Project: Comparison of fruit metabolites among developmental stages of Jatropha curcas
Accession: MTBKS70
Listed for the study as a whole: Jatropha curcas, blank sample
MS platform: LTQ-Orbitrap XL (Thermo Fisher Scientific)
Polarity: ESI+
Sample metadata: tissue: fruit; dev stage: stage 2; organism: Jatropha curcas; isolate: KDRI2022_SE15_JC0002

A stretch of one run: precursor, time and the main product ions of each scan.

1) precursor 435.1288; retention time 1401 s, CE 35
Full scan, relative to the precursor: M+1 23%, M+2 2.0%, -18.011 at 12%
267.137 <2> | 279.110 <3> | 297.077 <12> | 315.008 <13> | 321.200 <3> | 339.214 <2> | 351.203 <2> | 369.148 <2> | 381.109 <15> | 398.469 <4> | 399.121 <34> | 417.038 <100> | 418.033 <3>

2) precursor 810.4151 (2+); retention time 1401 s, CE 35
666.102 <12> | 680.055 <50> | 681.046 <9> | 722.602 <13> | 736.614 <100> | 737.569 <15> | 787.735 <8> | 788.582 <9> | 793.217 <5> | 794.087 <4> | 801.753 <14> | 994.392 <4> | 1065.448 <6> | 1066.512 <5> | 1164.489 <18> | 1165.485 <12> | 1221.446 <8> | 1222.547 <6>

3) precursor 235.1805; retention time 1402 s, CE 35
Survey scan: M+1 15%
86.035 <100> | 87.057 <6> | 166.148 <4>

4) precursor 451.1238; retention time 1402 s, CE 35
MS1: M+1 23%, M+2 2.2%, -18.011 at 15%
195.062 <3> | 219.017 <3> | 263.088 <13> | 281.129 <12> | 299.102 <16> | 305.148 <79> | 311.190 <3> | 329.127 <7> | 347.139 <25> | 353.112 <2> | 369.150 <2> | 371.106 <13> | 396.961 <6> | 414.997 <64> | 432.525 <31> | 433.164 <100>

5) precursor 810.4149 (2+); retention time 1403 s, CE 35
665.843 <7> | 666.577 <9> | 679.841 <30> | 680.553 <28> | 722.444 <6> | 723.069 <8> | 736.568 <100> | 737.514 <19> | 787.902 <9> | 788.681 <6> | 793.540 <5> | 801.803 <15> | 994.344 <5> | 1065.434 <8> | 1066.496 <5> | 1164.453 <20> | 1165.482 <10> | 1221.517 <6>

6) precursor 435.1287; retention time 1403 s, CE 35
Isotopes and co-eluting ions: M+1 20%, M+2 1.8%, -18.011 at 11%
279.208 <3> | 297.062 <11> | 314.952 <12> | 321.208 <3> | 339.134 <2> | 350.923 <3> | 368.952 <3> | 381.114 <13> | 399.108 <33> | 417.009 <100>

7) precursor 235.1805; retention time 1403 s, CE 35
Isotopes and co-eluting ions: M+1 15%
86.070 <100> | 87.110 <5> | 166.046 <3>

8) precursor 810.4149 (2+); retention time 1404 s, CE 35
666.143 <27> | 680.117 <88> | 681.015 <16> | 722.401 <10> | 723.102 <17> | 736.440 <83> | 737.051 <100> | 788.123 <23> | 793.463 <10> | 802.023 <89> | 802.986 <6> | 1065.463 <12> | 1066.441 <9> | 1164.436 <29> | 1165.474 <24> | 1166.530 <7> | 1221.456 <12> | 1222.546 <11>

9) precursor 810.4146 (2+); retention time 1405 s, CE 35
665.819 <11> | 666.427 <9> | 679.804 <41> | 680.635 <52> | 722.308 <10> | 723.105 <15> | 736.370 <87> | 737.151 <100> | 787.853 <14> | 788.616 <14> | 793.762 <9> | 801.419 <9> | 802.025 <40> | 1065.393 <13> | 1164.456 <31> | 1165.519 <18> | 1221.442 <15> | 1222.490 <8>

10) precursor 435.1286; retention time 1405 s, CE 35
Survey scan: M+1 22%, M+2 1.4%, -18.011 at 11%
267.099 <2> | 279.133 <3> | 297.147 <12> | 315.020 <12> | 321.217 <4> | 339.048 <4> | 351.065 <4> | 368.966 <3> | 380.996 <17> | 399.031 <41> | 417.026 <100>

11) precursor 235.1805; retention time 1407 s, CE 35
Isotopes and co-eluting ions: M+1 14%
86.038 <100> | 87.076 <6> | 166.121 <4>

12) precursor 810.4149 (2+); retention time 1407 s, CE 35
665.811 <6> | 666.580 <9> | 679.822 <30> | 680.505 <33> | 722.671 <15> | 736.575 <100> | 737.552 <31> | 787.824 <9> | 788.592 <14> | 801.863 <33> | 802.585 <6> | 994.485 <5> | 1065.442 <9> | 1164.522 <21> | 1165.583 <12> | 1166.550 <5> | 1221.498 <9> | 1222.502 <6>

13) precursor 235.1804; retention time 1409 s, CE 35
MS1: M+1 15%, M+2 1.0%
86.032 <100> | 87.138 <7> | 166.160 <3>

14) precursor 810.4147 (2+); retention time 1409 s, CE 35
665.843 <5> | 666.488 <8> | 679.839 <28> | 680.615 <30> | 722.667 <13> | 736.597 <100> | 737.524 <22> | 787.871 <9> | 788.608 <11> | 793.124 <5> | 802.073 <29> | 994.406 <5> | 1065.504 <8> | 1066.556 <5> | 1164.479 <21> | 1165.491 <12> | 1166.541 <5> | 1221.492 <8>

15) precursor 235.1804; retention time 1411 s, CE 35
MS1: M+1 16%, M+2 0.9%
86.055 <100> | 166.146 <3>

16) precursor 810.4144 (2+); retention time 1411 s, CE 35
666.078 <18> | 680.069 <73> | 681.110 <18> | 722.702 <17> | 736.329 <83> | 737.022 <100> | 738.140 <10> | 788.124 <28> | 793.172 <7> | 801.912 <45> | 994.336 <6> | 1065.465 <13> | 1066.433 <6> | 1164.453 <31> | 1165.476 <18> | 1166.547 <7> | 1221.463 <11> | 1222.521 <8>

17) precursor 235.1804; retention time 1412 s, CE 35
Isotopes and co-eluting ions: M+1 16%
86.052 <100> | 87.074 <6> | 166.047 <4>

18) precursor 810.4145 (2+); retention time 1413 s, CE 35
666.118 <18> | 680.066 <75> | 681.073 <17> | 722.653 <16> | 736.337 <78> | 737.020 <100> | 738.132 <9> | 788.131 <21> | 793.101 <7> | 801.775 <37> | 802.481 <8> | 1065.421 <9> | 1066.446 <7> | 1164.488 <26> | 1165.457 <17> | 1166.503 <6> | 1221.511 <10> | 1222.577 <8>

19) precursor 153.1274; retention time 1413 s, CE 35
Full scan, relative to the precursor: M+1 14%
70.924 <12> | 81.029 <5> | 93.009 <21> | 107.063 <12> | 109.089 <5> | 135.075 <100>

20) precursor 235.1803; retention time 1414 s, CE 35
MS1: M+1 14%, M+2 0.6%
86.045 <100> | 87.144 <6> | 166.181 <3>

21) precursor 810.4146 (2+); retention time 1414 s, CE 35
665.799 <6> | 666.438 <6> | 679.881 <28> | 680.535 <22> | 722.451 <6> | 723.111 <6> | 736.615 <100> | 737.440 <11> | 738.048 <7> | 788.075 <13> | 789.052 <4> | 793.205 <6> | 802.014 <24> | 1065.444 <7> | 1164.479 <15> | 1165.527 <10> | 1221.504 <6> | 1222.571 <5>

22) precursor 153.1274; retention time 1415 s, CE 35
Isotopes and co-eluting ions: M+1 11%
70.982 <11> | 81.030 <4> | 93.036 <23> | 95.051 <6> | 107.071 <12> | 109.046 <5> | 125.010 <3> | 135.049 <100>

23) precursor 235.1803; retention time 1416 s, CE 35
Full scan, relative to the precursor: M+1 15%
86.062 <100> | 87.043 <6> | 166.077 <3>

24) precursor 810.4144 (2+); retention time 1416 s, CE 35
666.012 <11> | 679.796 <32> | 680.465 <18> | 681.098 <10> | 722.656 <12> | 736.603 <100> | 737.586 <17> | 788.095 <16> | 788.948 <4> | 793.187 <5> | 801.942 <34> | 994.565 <5> | 1065.576 <7> | 1164.449 <19> | 1165.493 <11> | 1166.551 <5> | 1221.512 <8> | 1222.587 <5>

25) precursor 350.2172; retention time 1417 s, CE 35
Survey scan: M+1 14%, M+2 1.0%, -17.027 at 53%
136.133 <3> | 153.086 <17> | 159.926 <4> | 287.156 <3> | 290.060 <5> | 304.207 <2> | 306.042 <4> | 314.183 <2> | 314.866 <5> | 318.355 <3> | 329.963 <8> | 331.152 <5> | 332.290 <100> | 333.055 <30> | 334.285 <2> | 339.030 <2>

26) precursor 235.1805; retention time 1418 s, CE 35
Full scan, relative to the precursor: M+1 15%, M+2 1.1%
86.059 <100> | 87.034 <6> | 166.067 <3>

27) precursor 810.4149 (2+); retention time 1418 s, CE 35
666.040 <11> | 679.871 <29> | 680.643 <27> | 722.602 <10> | 736.616 <100> | 737.569 <17> | 788.109 <15> | 793.206 <5> | 794.139 <3> | 801.413 <5> | 802.073 <23> | 994.375 <4> | 1065.421 <7> | 1066.539 <4> | 1164.520 <17> | 1165.513 <11> | 1221.492 <7> | 1222.638 <4>

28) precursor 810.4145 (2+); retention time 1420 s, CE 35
666.091 <20> | 680.104 <80> | 681.115 <12> | 722.409 <10> | 723.096 <15> | 736.348 <80> | 737.020 <100> | 738.060 <7> | 788.134 <22> | 789.042 <7> | 793.511 <8> | 801.908 <48> | 1065.426 <13> | 1164.456 <30> | 1165.525 <19> | 1166.601 <7> | 1221.530 <10> | 1222.472 <7>

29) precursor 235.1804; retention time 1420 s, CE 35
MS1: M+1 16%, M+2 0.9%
86.015 <100> | 87.051 <7> | 166.123 <4>

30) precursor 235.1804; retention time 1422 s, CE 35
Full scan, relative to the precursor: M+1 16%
86.033 <100> | 87.031 <5> | 166.181 <3>

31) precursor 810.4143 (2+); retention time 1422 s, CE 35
666.187 <13> | 680.041 <47> | 681.101 <10> | 722.651 <13> | 736.614 <100> | 737.640 <17> | 788.016 <15> | 789.179 <4> | 793.489 <6> | 801.781 <27> | 802.594 <6> | 1065.454 <10> | 1066.399 <5> | 1164.389 <16> | 1165.478 <13> | 1166.576 <5> | 1221.486 <6> | 1222.531 <5>

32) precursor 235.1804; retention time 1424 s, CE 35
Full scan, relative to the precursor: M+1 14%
86.026 <100> | 87.028 <7> | 166.098 <3>

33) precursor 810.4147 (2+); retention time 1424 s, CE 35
666.067 <11> | 680.115 <48> | 681.126 <9> | 722.710 <13> | 736.626 <100> | 737.630 <17> | 788.100 <14> | 789.022 <5> | 801.768 <23> | 802.580 <5> | 994.351 <4> | 1065.441 <7> | 1066.459 <4> | 1164.418 <17> | 1165.502 <11> | 1166.518 <4> | 1221.458 <7> | 1222.521 <6>

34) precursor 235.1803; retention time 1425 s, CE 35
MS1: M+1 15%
86.104 <100> | 87.080 <6> | 166.167 <3>

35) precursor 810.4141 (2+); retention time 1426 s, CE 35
666.292 <21> | 680.060 <71> | 681.061 <18> | 722.684 <20> | 736.386 <90> | 737.141 <100> | 788.092 <22> | 789.049 <7> | 793.240 <8> | 801.790 <33> | 802.578 <9> | 994.402 <7> | 1065.514 <11> | 1066.491 <6> | 1164.478 <32> | 1165.521 <17> | 1221.542 <11> | 1222.610 <7>

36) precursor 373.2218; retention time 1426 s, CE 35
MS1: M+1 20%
119.130 <7> | 135.122 <11> | 175.188 <13> | 192.983 <15> | 211.128 <100> | 312.881 <4> | 329.033 <43> | 330.054 <6> | 346.790 <11> | 355.225 <9>

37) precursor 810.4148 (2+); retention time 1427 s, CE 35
666.094 <13> | 680.124 <48> | 681.156 <8> | 722.699 <14> | 727.715 <4> | 736.624 <100> | 737.570 <13> | 788.084 <16> | 793.128 <6> | 794.057 <4> | 801.787 <13> | 1065.431 <8> | 1066.571 <4> | 1164.481 <17> | 1165.506 <11> | 1166.525 <4> | 1221.537 <7> | 1222.603 <6>

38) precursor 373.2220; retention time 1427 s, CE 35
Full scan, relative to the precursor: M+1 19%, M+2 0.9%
119.118 <3> | 135.138 <6> | 175.186 <6> | 193.244 <9> | 211.083 <100> | 328.948 <10> | 330.198 <6> | 346.823 <2> | 355.252 <3>

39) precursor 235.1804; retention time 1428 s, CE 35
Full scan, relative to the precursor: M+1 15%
86.057 <100> | 87.127 <5> | 166.223 <3>

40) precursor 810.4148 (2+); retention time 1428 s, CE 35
666.102 <13> | 680.142 <54> | 681.007 <17> | 722.781 <16> | 736.736 <100> | 737.527 <22> | 787.873 <5> | 788.631 <17> | 793.671 <7> | 801.457 <5> | 802.278 <60> | 1065.485 <7> | 1066.508 <6> | 1164.445 <16> | 1165.460 <19> | 1166.514 <7> | 1221.713 <9> | 1222.584 <8>

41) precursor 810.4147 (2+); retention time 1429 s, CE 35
665.929 <8> | 666.548 <5> | 680.092 <52> | 681.107 <9> | 722.666 <12> | 736.619 <100> | 737.608 <16> | 788.063 <16> | 789.047 <5> | 793.349 <6> | 801.715 <10> | 994.397 <5> | 1065.475 <7> | 1164.496 <20> | 1165.560 <11> | 1166.427 <4> | 1221.497 <9> | 1222.590 <5>

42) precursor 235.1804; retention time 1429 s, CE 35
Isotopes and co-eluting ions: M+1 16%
86.042 <100> | 87.047 <6> | 166.061 <3>

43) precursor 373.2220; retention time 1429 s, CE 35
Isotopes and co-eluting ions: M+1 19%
119.153 <3> | 135.170 <5> | 175.130 <5> | 193.155 <9> | 211.156 <100> | 259.973 <2> | 329.042 <14> | 330.287 <10> | 354.237 <3> | 355.175 <6>

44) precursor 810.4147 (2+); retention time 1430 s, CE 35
666.206 <13> | 680.162 <52> | 681.039 <8> | 722.743 <14> | 723.497 <4> | 736.853 <100> | 788.175 <14> | 788.928 <4> | 793.668 <4> | 801.774 <32> | 802.487 <26> | 1065.439 <8> | 1066.508 <6> | 1164.478 <15> | 1165.561 <14> | 1166.537 <4> | 1221.417 <6> | 1222.500 <8>

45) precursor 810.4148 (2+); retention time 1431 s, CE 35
666.162 <15> | 680.054 <53> | 681.036 <12> | 722.413 <8> | 723.124 <7> | 735.988 <5> | 736.603 <100> | 737.529 <20> | 788.091 <16> | 793.229 <7> | 802.014 <11> | 1065.514 <8> | 1066.498 <5> | 1164.479 <20> | 1165.499 <13> | 1166.508 <5> | 1221.545 <10> | 1222.552 <5>

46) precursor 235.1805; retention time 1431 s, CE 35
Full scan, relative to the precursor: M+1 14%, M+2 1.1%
86.060 <100> | 87.079 <6> | 166.148 <3>

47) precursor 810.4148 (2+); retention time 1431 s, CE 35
665.851 <6> | 666.568 <7> | 679.760 <28> | 680.542 <31> | 722.584 <12> | 736.616 <100> | 737.568 <19> | 788.123 <18> | 793.314 <5> | 801.442 <7> | 802.058 <24> | 994.396 <4> | 1065.521 <7> | 1066.466 <5> | 1164.459 <18> | 1165.518 <12> | 1221.592 <7> | 1222.597 <4>

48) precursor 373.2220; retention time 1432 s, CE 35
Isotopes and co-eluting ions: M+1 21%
119.100 <7> | 175.147 <8> | 193.157 <15> | 211.196 <91> | 218.786 <3> | 220.998 <3> | 253.101 <8> | 292.879 <3> | 313.096 <5> | 319.306 <3> | 327.211 <5> | 329.063 <100> | 330.082 <14> | 337.243 <4> | 345.130 <6> | 346.780 <14> | 355.209 <51> | 356.756 <4>

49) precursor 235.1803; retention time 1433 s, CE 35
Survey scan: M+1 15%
86.059 <100> | 87.043 <6> | 166.093 <3>

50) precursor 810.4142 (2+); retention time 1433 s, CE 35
666.112 <20> | 680.099 <78> | 681.177 <16> | 722.343 <10> | 723.149 <19> | 736.397 <100> | 737.061 <90> | 738.091 <9> | 788.082 <30> | 793.785 <10> | 801.803 <40> | 802.488 <9> | 1065.505 <13> | 1066.458 <8> | 1164.465 <30> | 1165.555 <21> | 1221.513 <14> | 1222.549 <9>

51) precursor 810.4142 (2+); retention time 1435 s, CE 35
666.088 <13> | 667.023 <4> | 679.781 <29> | 680.533 <32> | 722.644 <14> | 736.585 <100> | 737.501 <22> | 787.869 <10> | 788.559 <8> | 793.317 <6> | 801.689 <12> | 994.437 <5> | 1065.414 <8> | 1066.478 <4> | 1164.442 <22> | 1165.575 <14> | 1221.442 <8> | 1222.487 <5>

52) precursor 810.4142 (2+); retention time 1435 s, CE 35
666.072 <12> | 680.104 <49> | 681.194 <8> | 722.449 <5> | 723.080 <7> | 736.612 <100> | 737.657 <16> | 788.074 <13> | 793.149 <4> | 801.819 <23> | 802.555 <7> | 994.437 <4> | 1065.476 <8> | 1164.470 <18> | 1165.465 <10> | 1166.450 <4> | 1221.535 <6> | 1222.475 <4>

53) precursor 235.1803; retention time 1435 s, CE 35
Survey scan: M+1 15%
86.063 <100> | 87.037 <5> | 166.146 <2>

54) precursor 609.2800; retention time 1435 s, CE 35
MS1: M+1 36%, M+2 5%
195.038 <19> | 196.194 <5> | 236.200 <6> | 365.248 <9> | 366.301 <11> | 368.130 <7> | 369.290 <8> | 397.244 <59> | 398.237 <100> | 435.450 <4> | 436.198 <8> | 437.169 <15> | 448.230 <71> | 449.232 <93> | 577.382 <8> | 578.256 <39> | 592.341 <4> | 593.334 <4>

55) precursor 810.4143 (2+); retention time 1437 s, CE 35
665.795 <12> | 666.510 <12> | 679.792 <54> | 680.488 <51> | 722.384 <14> | 723.178 <13> | 736.377 <92> | 737.059 <100> | 738.106 <9> | 787.894 <20> | 788.533 <14> | 793.220 <12> | 801.837 <23> | 1065.533 <18> | 1164.419 <36> | 1165.511 <19> | 1221.493 <13> | 1222.596 <10>

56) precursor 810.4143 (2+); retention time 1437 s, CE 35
665.823 <10> | 666.518 <13> | 679.803 <40> | 680.484 <47> | 722.572 <18> | 736.341 <90> | 737.139 <100> | 787.902 <16> | 788.650 <17> | 793.494 <7> | 801.807 <43> | 1065.414 <13> | 1066.432 <7> | 1164.473 <25> | 1165.502 <16> | 1166.439 <7> | 1221.514 <12> | 1222.587 <7>

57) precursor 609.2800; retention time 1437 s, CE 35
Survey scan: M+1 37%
195.078 <21> | 196.146 <6> | 224.115 <4> | 236.092 <8> | 365.276 <8> | 366.275 <10> | 368.205 <13> | 369.307 <10> | 397.183 <71> | 398.264 <100> | 434.244 <4> | 436.244 <13> | 437.181 <14> | 448.213 <91> | 449.236 <94> | 577.226 <9> | 578.326 <35> | 592.263 <6>

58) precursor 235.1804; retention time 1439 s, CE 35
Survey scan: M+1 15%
86.052 <100> | 87.098 <5> | 166.121 <3> | 217.132 <2>

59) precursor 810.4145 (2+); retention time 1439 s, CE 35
665.875 <9> | 666.576 <7> | 680.074 <52> | 681.032 <9> | 722.477 <8> | 723.175 <7> | 736.597 <100> | 737.501 <22> | 788.135 <16> | 793.623 <7> | 801.833 <31> | 1065.512 <8> | 1066.441 <5> | 1164.435 <19> | 1165.436 <13> | 1166.545 <4> | 1221.517 <7> | 1222.565 <6>

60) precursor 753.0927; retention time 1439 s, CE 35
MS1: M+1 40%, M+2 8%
246.911 <33> | 261.098 <49> | 272.915 <9> | 279.123 <10> | 299.199 <10> | 319.020 <22> | 329.042 <11> | 337.022 <100> | 379.086 <10> | 383.148 <19> | 398.994 <11> | 403.052 <15> | 416.862 <11> | 426.998 <33> | 445.091 <95> | 462.870 <12> | 582.910 <19> | 615.015 <12>
